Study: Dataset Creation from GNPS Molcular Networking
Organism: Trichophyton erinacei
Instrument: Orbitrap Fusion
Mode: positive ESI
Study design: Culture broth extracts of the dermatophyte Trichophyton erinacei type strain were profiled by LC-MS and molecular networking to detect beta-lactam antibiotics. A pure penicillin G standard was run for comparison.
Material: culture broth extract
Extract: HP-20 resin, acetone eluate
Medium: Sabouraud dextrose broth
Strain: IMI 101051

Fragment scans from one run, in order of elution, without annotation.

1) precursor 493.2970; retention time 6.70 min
Product m/z = 351.2301 380.1981 396.2101 406.1970 422.3321 447.2291 465.2660 466.2740 475.2480 476.1941
Abundance = 14 13 10 11 10 8 100 24 53 17

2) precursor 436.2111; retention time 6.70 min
Product m/z = 169.0380 226.0871 240.1511 268.1810 311.2251 339.2361 379.0820 408.2271 409.2031 418.2690
Abundance = 6 10 5 9 4 6 3 100 18 15

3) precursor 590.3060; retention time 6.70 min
Product m/z = 493.2361 521.3271 524.1520 542.0771 562.3470 563.4781 571.2120 572.2680 573.2850 580.8151
Abundance = 28 31 41 35 65 45 89 100 86 49

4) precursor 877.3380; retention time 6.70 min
Product m/z = 387.2201 406.2090 415.1311 463.1461 560.2661 640.2740 730.3480 731.2900 849.3521 850.3250
Abundance = 7 6 4 16 5 4 25 7 100 30

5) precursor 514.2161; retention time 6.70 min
Product m/z = 438.2940 448.0600 465.1471 478.1381 491.2231 495.2401 496.1551 497.2381 498.2310 505.0001
Abundance = 20 20 24 25 29 47 100 43 21 36

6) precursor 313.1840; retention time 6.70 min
Product m/z = 157.1931 211.1070 214.1181 238.1671 242.1501 256.0721 268.1391 285.1931 286.1671 296.1351
Abundance = 3 2 39 13 3 10 8 100 5 4

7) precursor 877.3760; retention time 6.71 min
Product m/z = 387.1960 406.2610 415.1671 463.2271 560.2421 640.2720 730.2820 731.2280 849.3060 850.3411
Abundance = 6 7 4 20 4 5 28 7 100 32

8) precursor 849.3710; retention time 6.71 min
Product m/z = 387.2061 406.1960 463.2310 464.1810 560.2881 612.2581 702.2950 730.2751 731.2661 821.3831
Abundance = 54 37 72 28 26 18 12 100 58 13

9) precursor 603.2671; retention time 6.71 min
Product m/z = 189.0831 290.1411 318.1001 387.2411 388.2421 415.1591 416.2220 500.2580 506.2010 507.1670
Abundance = 4 6 20 43 9 100 21 5 26 3

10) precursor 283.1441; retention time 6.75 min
Product m/z = 211.0950 223.0841 235.1961 236.1490 239.0491 240.0491 247.1001 248.0451 265.1241 266.0651
Abundance = 22 10 16 5 100 17 22 4 24 5

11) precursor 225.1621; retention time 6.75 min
Product m/z = 141.0070 196.0311 197.0801 198.1591 207.1251 217.0831 218.0820 219.1481 220.0480 221.1460
Abundance = 6 5 100 10 8 13 16 19 12 8

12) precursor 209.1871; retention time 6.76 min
Product m/z = 68.0021 86.0861 136.1191 149.0801 163.1750 164.1301 166.1601 181.1290 191.1401 192.1171
Abundance = 6 100 17 8 11 7 11 40 30 12

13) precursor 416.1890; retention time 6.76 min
Product m/z = 171.1461 242.0861 246.1371 270.1521 271.0861 313.1771 314.0921 341.2050 342.1130 398.1740
Abundance = 16 6 9 44 4 23 3 100 13 4

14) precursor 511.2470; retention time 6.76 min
Product m/z = 188.1340 270.1471 341.1461 398.1960 412.1841 466.2691 483.2610 484.2400 493.2350 494.2761
Abundance = 7 6 9 5 7 6 100 16 20 4

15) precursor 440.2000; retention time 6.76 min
Product m/z = 171.0651 188.0800 242.1250 270.1641 270.9911 327.1400 341.2050 412.2570 413.2340 422.2561
Abundance = 5 10 6 8 2 8 9 100 23 5

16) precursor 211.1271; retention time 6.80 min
Product m/z = 167.0751 169.0621 169.9601 185.0170 193.0831 194.0760 195.0621 205.1201 206.0171 207.0521
Abundance = 16 67 8 5 100 10 4 26 21 14

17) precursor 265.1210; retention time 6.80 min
Product m/z = 167.0201 169.1891 195.0361 211.1331 222.0961 223.1081 235.0681 236.0901 237.1041 247.0981
Abundance = 31 16 30 25 49 100 65 73 59 45

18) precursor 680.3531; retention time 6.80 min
Product m/z = 453.2371 454.8721 563.1690 581.1960 609.2471 635.2430 652.3871 653.1530 662.3500 663.2401
Abundance = 7 7 8 29 5 9 22 6 100 26

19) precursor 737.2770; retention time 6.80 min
Product m/z = 644.8871 662.3661 672.2401 673.2700 688.3510 708.1920 718.2211 719.1591 720.1921 723.8710
Abundance = 27 37 33 31 26 37 100 74 55 30

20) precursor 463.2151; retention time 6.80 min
Product m/z = 238.2620 307.2000 367.0750 406.1711 407.1650 419.0760 435.1901 436.1851 445.2031 446.2991
Abundance = 10 10 4 100 22 5 48 9 7 6

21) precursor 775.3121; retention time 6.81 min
Product m/z = 550.2610 607.2551 660.2310 661.2610 678.1901 718.2850 747.3020 748.3531 757.2581 758.3190
Abundance = 14 12 15 10 12 10 12 10 100 52

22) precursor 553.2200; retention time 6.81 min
Product m/z = 268.1400 286.1691 343.1210 353.1770 381.1501 450.2711 456.2131 457.1930 466.3061 478.2031
Abundance = 14 20 18 26 27 19 100 24 14 22

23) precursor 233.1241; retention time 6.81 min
Product m/z = 120.1061 147.0220 170.0971 173.0851 187.0481 188.0681 203.1401 204.0701 205.1301 215.0781
Abundance = 16 7 6 100 8 18 30 13 7 16

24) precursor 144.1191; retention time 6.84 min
Product m/z = 117.0431 118.1581 127.1091 128.0921
Abundance = 100 16 60 28

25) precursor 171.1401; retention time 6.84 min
Product m/z = 118.0451 130.1261 141.9801 143.1311 144.0621 145.1031 154.0441 155.0691 156.1271
Abundance = 5 2 8 3 66 6 100 17 10

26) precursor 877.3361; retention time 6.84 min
Product m/z = 387.2691 406.2501 415.1371 463.2131 560.2480 640.3011 730.2501 731.1940 849.3431 850.3710
Abundance = 8 7 8 16 9 7 30 7 100 28

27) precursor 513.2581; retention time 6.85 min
Product m/z = 339.0701 399.2360 445.1011 453.2290 477.1851 478.1351 485.2521 491.1320 495.1370 496.2431
Abundance = 18 25 21 21 49 31 18 17 73 100

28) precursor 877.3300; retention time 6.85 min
Product m/z = 387.2020 406.2151 415.1471 463.2041 612.2870 640.2820 730.2980 731.2861 849.3630 850.4060
Abundance = 7 5 7 15 4 4 24 5 100 20

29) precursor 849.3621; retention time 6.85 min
Product m/z = 387.1981 406.2860 463.2150 464.1831 612.2610 613.3090 702.2360 730.2881 731.3090 831.3080
Abundance = 42 19 50 16 21 10 10 100 40 10

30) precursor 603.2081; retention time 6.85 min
Product m/z = 290.1011 318.1360 319.1441 387.2001 388.1891 415.1660 416.1081 506.2071 507.1700 516.1340
Abundance = 5 19 5 51 9 100 26 33 6 8
